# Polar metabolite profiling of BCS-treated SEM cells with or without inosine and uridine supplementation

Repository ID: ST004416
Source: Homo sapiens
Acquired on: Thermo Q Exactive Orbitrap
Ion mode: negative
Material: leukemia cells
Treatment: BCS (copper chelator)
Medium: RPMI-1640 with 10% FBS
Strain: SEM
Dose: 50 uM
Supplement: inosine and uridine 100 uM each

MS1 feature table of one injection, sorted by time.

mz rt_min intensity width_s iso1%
237.062 6.56 1.6e5 9 -
277.996 6.56 1.6e5 12 -
251.077 6.56 1.6e5 23 -
235.046 6.56 1.5e5 29 -
204.052 6.56 1.4e5 12 -
244.055 6.56 1.3e5 30 -
171.104 6.56 1.3e5 22 -
113.026 6.58 4.5e5 16 -
153.994 6.58 2.5e5 15 -
178.993 6.58 2.1e5 38 -
291.008 6.58 2.0e5 24 -
426.059 6.58 1.7e5 17 -
403.555 6.58 1.6e5 20 -
118.016 6.58 1.3e5 30 -
381.031 6.60 2.7e5 27 -
277.944 6.60 2.0e5 36 -
145.052 6.60 1.6e5 23 -
173.047 6.60 1.4e5 23 -
347.043 6.60 1.4e5 26 -
409.026 6.60 1.2e5 14 -
432.047 6.60 1.1e5 10 -
629.004 6.60 7.5e4 7 -
151.997 6.62 1.9e5 10 -
221.031 6.62 1.7e5 19 -
202.045 6.62 1.0e5 16 -
433.043 6.64 3.9e5 15 -
110.026 6.64 3.1e5 89 -
223.046 6.64 2.5e5 30 -
144.031 6.64 2.0e5 41 -
292.067 6.64 1.6e5 28 -
451.090 6.64 1.4e5 26 -
156.014 6.64 1.0e5 15 -
253.093 6.64 9.9e4 9 -
171.140 6.64 8.4e4 16 -
120.071 6.64 8.2e4 8 -
425.057 6.66 6.1e5 15 -
331.048 6.66 4.6e5 26 -
228.994 6.66 4.2e5 19 -
293.176 6.66 3.6e5 53 -
503.085 6.66 1.2e5 13 -
443.067 6.66 1.2e5 9 -
372.026 6.66 1.1e5 6 -
821.577 6.66 9.6e4 7 -
88.004 6.68 1.1e6 7 -
401.057 6.68 8.4e5 29 -
390.049 6.68 5.3e5 21 -
173.083 6.68 3.6e5 15 -
427.053 6.68 2.7e5 16 -
127.041 6.68 1.8e5 17 -
100.986 6.68 1.4e5 41 -
189.053 6.68 1.4e5 31 -
846.591 6.68 1.3e5 35 -
224.003 6.68 1.0e5 14 -
382.063 6.70 5.1e5 22 -
422.003 6.70 4.2e5 29 -
325.998 6.70 3.0e5 17 -
284.268 6.70 1.1e5 44 -
84.009 6.70 9.0e4 9 -
169.009 6.72 4.2e5 102 -
331.067 6.72 3.0e5 23 -
408.059 6.72 3.0e5 17 -
465.105 6.72 2.4e5 10 -
377.072 6.72 2.0e5 20 -
820.574 6.72 1.8e5 41 -
251.997 6.72 1.6e5 12 -
404.087 6.72 1.6e5 13 -
226.013 6.72 1.2e5 13 -
232.047 6.72 1.1e5 10 -
406.088 6.72 9.3e4 12 -
130.018 6.72 7.5e4 9 -
196.008 6.72 7.0e4 6 -
410.074 6.74 2.9e5 9 -
402.060 6.74 1.1e5 26 -
226.997 6.76 1.1e6 22 -
379.069 6.76 2.3e5 15 -
330.046 6.76 1.8e5 28 -
403.060 6.76 1.7e5 15 -
391.088 6.76 1.6e5 27 -
210.034 6.76 1.5e5 31 -
345.027 6.76 1.4e5 12 -
412.078 6.76 1.3e5 9 -
210.983 6.76 1.1e5 14 -
319.067 6.76 9.3e4 13 -
99.020 6.76 8.4e4 8 -
132.869 6.76 8.3e4 7 -
88.004 6.78 1.4e6 14 -
413.075 6.78 5.4e5 8 -
433.079 6.78 5.4e5 10 21
405.084 6.78 5.1e5 22 -
394.068 6.78 4.9e5 9 -
377.053 6.78 3.7e5 20 -
166.016 6.78 2.7e5 66 -
641.017 6.78 1.8e5 12 -
409.079 6.78 1.7e5 14 -
509.095 6.78 1.2e5 9 -
387.078 6.78 1.1e5 7 -
202.073 6.78 9.1e4 8 -
91.022 6.78 9.0e4 10 -
353.053 6.80 1.7e6 58 -
249.042 6.80 1.3e6 20 9
